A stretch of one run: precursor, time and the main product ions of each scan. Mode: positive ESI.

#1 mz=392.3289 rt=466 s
Product m/z	intensity %
262.177	100
263.178	32
276.189	16
267.169	14
257.104	12
319.272	12
285.178	12
115.005	10
199.144	10
117.119	10
278.187	10
216.049	10
165.154	9
207.109	9

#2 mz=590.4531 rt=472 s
Product m/z	intensity %
588.345	100
333.274	60
108.082	46
166.138	39
291.219	37
117.089	35
173.082	32
219.176	30
334.278	29
195.142	28
380.308	26
233.171	25
251.183	24
335.188	24

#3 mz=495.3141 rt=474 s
Product m/z	intensity %
185.079	100
493.281	53
438.209	52
320.108	48
180.085	47
433.284	46
335.753	46
244.054	45
142.125	42
72.964	41
383.226	41
147.034	39
167.109	39
251.101	39

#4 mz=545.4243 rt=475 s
Product m/z	intensity %
269.030	100
543.352	94
379.204	93
361.280	87
448.270	83
293.167	76
99.041	73
313.085	73
133.063	66
311.186	66
225.174	65
405.274	65
216.930	61
304.058	61

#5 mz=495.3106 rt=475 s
Product m/z	intensity %
493.285	100
183.062	97
493.274	89
185.080	84
139.073	82
123.080	60
185.101	57
341.173	56
435.266	55
161.059	53
135.052	51
225.109	50
119.046	44
239.059	44

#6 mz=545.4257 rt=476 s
Product m/z	intensity %
311.193	100
361.231	90
139.154	85
269.035	74
458.322	69
131.073	68
542.339	65
373.957	63
376.282	63
155.074	61
482.351	61
419.270	60
249.193	59
543.363	59

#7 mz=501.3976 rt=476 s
Product m/z	intensity %
331.213	100
499.325	100
499.416	97
466.863	93
273.252	89
300.177	88
179.064	84
447.273	82
163.033	81
289.179	79
330.182	79
141.088	77
277.109	75
371.195	75

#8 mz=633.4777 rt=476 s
Product m/z	intensity %
489.326	100
631.451	100
257.142	89
533.375	89
521.204	87
244.166	85
467.237	85
291.206	82
361.276	80
123.078	78
279.194	78
237.151	76
349.161	76
147.109	75

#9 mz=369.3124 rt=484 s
Product m/z	intensity %
165.021	100
281.180	88
364.237	77
249.111	76
222.999	74
307.158	64
354.340	64
191.106	63
142.940	61
329.194	61
115.075	58
285.212	58
324.198	57
199.099	56

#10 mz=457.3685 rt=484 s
Product m/z	intensity %
343.191	100
327.220	65
344.197	64
103.875	48
205.200	47
182.081	46
157.125	45
147.082	44
417.283	44
133.091	43
300.190	43
454.357	43
157.058	43
86.909	41

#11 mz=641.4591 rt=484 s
Product m/z	intensity %
638.421	100
639.407	94
186.126	59
348.193	53
638.243	50
639.287	50
381.216	44
583.405	41
175.125	41
351.246	39
303.205	38
302.716	37
447.811	37
129.060	36

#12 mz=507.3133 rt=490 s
Product m/z	intensity %
197.079	100
447.269	67
179.069	49
504.332	38
239.090	37
335.142	33
151.072	33
505.336	30
395.162	29
253.142	26
444.312	24
161.057	20
335.216	19
391.201	18

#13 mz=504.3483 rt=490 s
Product m/z	intensity %
197.079	100
179.067	86
236.126	54
444.303	47
445.315	41
390.186	33
335.149	31
239.090	29
461.357	26
254.134	25
392.202	25
447.272	24
249.111	23
161.062	21

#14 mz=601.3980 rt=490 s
Product m/z	intensity %
335.217	100
221.151	60
337.202	43
323.185	41
268.125	38
325.208	37
441.290	35
235.093	32
415.184	31
279.084	30
267.117	29
286.302	29
106.046	28
321.220	28

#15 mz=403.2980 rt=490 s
Product m/z	intensity %
337.196	100
153.060	98
341.158	89
121.096	84
127.064	84
109.062	82
223.103	80
314.203	80
141.088	77
173.090	77
171.145	75
186.121	74
317.155	74
401.323	74

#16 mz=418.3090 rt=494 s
Product m/z	intensity %
153.053	100
171.064	31
135.042	25
125.058	25
249.112	19
309.130	15
107.047	12
361.232	9
305.164	7
123.044	7
331.209	7
306.170	6
290.204	6
160.075	6

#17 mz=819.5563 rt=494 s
Product m/z	intensity %
421.253	100
504.330	32
422.253	19
630.229	13
507.731	12
383.185	12
219.072	11
505.309	11
421.339	10
695.809	10
465.306	10
509.343	9
537.311	9
318.127	9

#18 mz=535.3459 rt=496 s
Product m/z	intensity %
423.199	100
533.345	51
532.374	51
533.370	48
533.205	35
185.080	35
211.059	35
335.218	34
403.861	34
294.701	33
365.186	33
202.130	33
237.179	32
476.334	32

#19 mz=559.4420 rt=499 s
Product m/z	intensity %
557.370	100
220.933	97
557.488	84
557.403	81
279.160	75
166.092	73
288.920	73
443.207	70
501.843	70
485.279	69
193.079	67
374.226	66
197.155	64
207.135	64

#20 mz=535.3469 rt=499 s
Product m/z	intensity %
533.375	100
213.077	95
363.177	66
307.193	60
532.887	60
295.170	59
311.085	59
425.219	59
374.234	58
389.213	56
417.287	55
475.311	55
117.091	53
205.157	53

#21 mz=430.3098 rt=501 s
Product m/z	intensity %
318.167	100
428.341	27
427.337	25
319.165	25
244.090	25
277.139	23
104.059	23
151.111	21
341.982	21
156.998	18
172.077	18
299.009	18
428.399	18
195.067	17

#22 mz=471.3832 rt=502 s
Product m/z	intensity %
305.237	100
312.146	98
125.093	96
135.117	96
285.155	92
114.962	90
161.057	90
178.061	88
201.092	86
381.263	86
241.759	80
268.079	80
304.187	80
469.508	80

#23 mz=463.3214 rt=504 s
Product m/z	intensity %
351.177	100
461.316	80
461.346	70
139.115	69
239.050	57
443.334	54
375.255	49
207.075	48
187.151	46
123.047	43
151.146	43
233.080	43
348.316	40
123.108	39

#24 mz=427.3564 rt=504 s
Product m/z	intensity %
318.169	100
176.106	46
222.113	45
204.103	37
126.065	24
424.484	23
184.038	20
295.188	20
109.100	19
149.131	19
314.196	19
137.072	19
383.154	19
111.039	19

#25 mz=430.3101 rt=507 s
Product m/z	intensity %
318.165	100
319.171	47
428.338	46
320.174	24
427.342	24
375.326	19
220.129	16
331.220	16
333.235	15
165.131	13
121.103	13
246.158	12
273.029	12
253.865	12

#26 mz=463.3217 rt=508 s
Product m/z	intensity %
351.175	100
461.360	38
306.203	33
207.065	32
443.353	31
107.083	30
221.040	30
191.098	28
179.064	27
352.176	27
461.326	26
218.095	26
455.662	24
265.176	24

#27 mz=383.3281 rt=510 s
Product m/z	intensity %
313.202	100
295.193	34
107.085	30
332.215	28
331.219	27
121.100	27
241.134	24
263.061	24
267.141	22
128.103	21
181.150	21
214.253	21
238.157	21
251.122	21

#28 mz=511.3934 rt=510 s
Product m/z	intensity %
248.125	100
266.136	86
508.547	48
249.126	32
202.122	32
509.550	30
123.113	21
254.288	18
239.232	17
163.116	16
258.274	16
401.229	15
267.147	14
230.114	13

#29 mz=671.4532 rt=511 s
Product m/z	intensity %
421.257	100
361.205	94
343.204	90
669.277	80
602.365	76
642.240	73
362.212	69
209.042	66
499.281	60
644.300	60
669.400	56
283.112	53
286.307	53
612.406	53

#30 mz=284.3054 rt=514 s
Product m/z	intensity %
102.089	100
116.104	54
121.097	41
95.085	29
107.084	26
135.114	25
129.072	20
101.058	19
153.132	19
159.121	18
97.092	17
130.123	17
222.947	17
108.094	17

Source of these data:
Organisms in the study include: Acropora, Porites
Mass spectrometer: maXis
This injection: setting: Vostok island; material: coral or algae tissue disc; transect sample: D; extract: 70% methanol; method: maXis qTOF positive mode
Project: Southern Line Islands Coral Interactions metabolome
